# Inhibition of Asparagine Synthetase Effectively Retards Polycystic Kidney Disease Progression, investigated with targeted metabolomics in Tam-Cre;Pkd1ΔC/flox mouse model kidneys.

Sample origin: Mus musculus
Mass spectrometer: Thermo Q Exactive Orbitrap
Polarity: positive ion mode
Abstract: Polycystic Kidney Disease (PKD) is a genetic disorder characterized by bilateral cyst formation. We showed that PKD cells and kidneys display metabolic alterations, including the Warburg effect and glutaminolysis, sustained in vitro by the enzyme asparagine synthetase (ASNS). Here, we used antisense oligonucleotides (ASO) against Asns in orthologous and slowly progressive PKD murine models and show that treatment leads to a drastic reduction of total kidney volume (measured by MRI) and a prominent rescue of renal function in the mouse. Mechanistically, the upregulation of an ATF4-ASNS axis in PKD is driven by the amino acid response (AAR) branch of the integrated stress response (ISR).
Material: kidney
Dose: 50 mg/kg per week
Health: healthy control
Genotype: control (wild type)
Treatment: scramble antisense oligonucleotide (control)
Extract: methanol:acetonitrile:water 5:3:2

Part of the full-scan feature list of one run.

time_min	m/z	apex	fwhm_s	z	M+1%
2.40	102.055	8.7e4	4	-	-
2.40	129.122	8.6e4	3	-	-
2.40	479.325	5.4e5	5	1	18
2.40	288.199	2.1e5	2	-	-
2.40	528.411	2.1e5	1	-	-
2.40	661.411	1.7e5	1	2	74
2.40	583.736	1.1e5	2	3	95
2.41	639.398	2.3e5	1	2	74
2.41	505.390	1.5e5	4	-	-
2.41	546.375	1.5e5	1	-	-
2.41	585.387	9.7e4	3	3	77
2.41	613.086	9.6e4	3	-	-
2.41	600.063	8.9e4	2	3	71
2.41	279.159	7.9e5	2	1	18
2.41	239.664	4.9e5	5	-	-
2.41	149.023	2.7e5	2	-	-
2.41	736.484	1.4e5	1	-	-
2.41	641.875	1.2e5	1	2	77
2.41	205.086	9.4e4	1	-	-
2.41	569.060	8.4e4	2	3	124
2.42	617.385	3.1e5	2	2	68
2.42	619.862	2.2e5	1	2	38
2.42	414.358	1.6e5	6	1	30
2.42	524.360	1.1e5	2	2	83
2.42	554.385	1.0e5	2	3	62
2.42	504.826	8.6e4	1	-	-
2.42	478.322	1.4e6	5	-	-
2.42	595.371	3.9e5	1	2	68
2.42	692.458	2.7e5	1	1	33
2.42	597.849	2.5e5	1	2	53
2.42	502.348	1.4e5	2	2	72
2.42	258.243	9.6e4	2	-	-
2.42	762.505	8.0e4	16	-	-
2.43	111.020	9.8e5	4	-	-
2.43	648.432	4.4e5	1	1	37
2.43	177.164	3.1e5	1	-	-
2.43	195.174	1.9e5	1	-	-
2.43	415.303	1.1e5	4	-	-
2.43	480.836	9.7e4	2	-	-
2.43	482.812	9.6e4	1	2	41
2.43	778.538	8.9e4	7	1	61
2.43	411.740	8.4e4	7	-	-
2.43	485.854	7.8e4	3	2	44
2.43	573.358	4.0e5	1	2	63
2.43	575.836	2.4e5	1	2	67
2.43	480.335	9.6e4	1	-	-
2.43	551.345	2.8e5	2	2	64
2.44	604.406	5.3e5	1	1	33
2.44	371.277	2.9e5	4	-	-
2.44	553.823	1.9e5	2	2	55
2.44	609.361	1.2e5	1	-	-
2.44	460.799	8.7e4	1	-	-
2.44	530.288	3.4e5	2	1	25
2.44	366.321	2.8e5	4	1	22
2.44	327.251	1.8e5	4	-	-
2.44	531.810	1.3e5	1	-	-
2.44	529.332	1.1e5	1	-	-
2.44	349.295	1.0e5	4	-	-
2.44	658.474	8.7e4	1	-	-
2.44	483.376	8.5e4	4	-	-
2.45	560.379	7.0e5	1	1	35
2.45	565.335	1.8e5	1	-	-
2.45	614.448	1.3e5	1	-	-
2.46	502.293	9.5e5	3	1	26
2.46	516.353	8.3e5	1	1	30
2.46	521.309	3.2e5	1	1	30
2.46	570.421	1.9e5	1	-	-
2.46	952.579	1.0e5	1	1	58
2.46	575.377	9.1e4	1	-	-
2.46	524.275	8.3e4	4	-	-
2.46	717.526	7.6e4	9	-	-
2.46	908.552	1.3e5	1	1	44
2.46	380.301	1.3e5	2	-	-
2.46	662.448	9.1e4	1	-	-
2.46	305.269	7.6e4	4	-	-
2.47	472.327	5.8e5	1	1	31
2.47	477.282	4.3e5	1	1	23
2.47	526.395	1.9e5	1	-	-
2.47	531.351	1.3e5	1	-	-
2.47	722.505	1.1e5	2	1	40
2.47	385.256	8.0e4	2	-	-
2.47	487.324	1.4e5	1	-	-
2.47	618.421	1.0e5	1	-	-
2.47	272.258	8.2e4	1	-	-
2.47	812.522	8.1e4	20	-	-
2.47	428.301	4.5e5	1	1	28
2.47	433.256	4.1e5	1	1	24
2.47	482.369	1.6e5	1	-	-
2.47	678.479	1.5e5	2	1	44
2.47	864.526	1.3e5	2	1	66
2.48	425.215	7.8e5	2	1	23
2.48	315.174	2.8e5	1	-	-
2.48	443.298	2.6e5	1	1	24
2.48	167.129	2.2e5	8	-	-
2.48	438.342	2.0e5	1	-	-
2.48	394.316	1.8e5	1	-	-
2.48	820.500	1.4e5	1	1	62
2.48	322.295	1.4e5	4	-	-
2.48	448.290	9.1e4	3	-	-
2.48	98.512	1.3e6	5	-	-
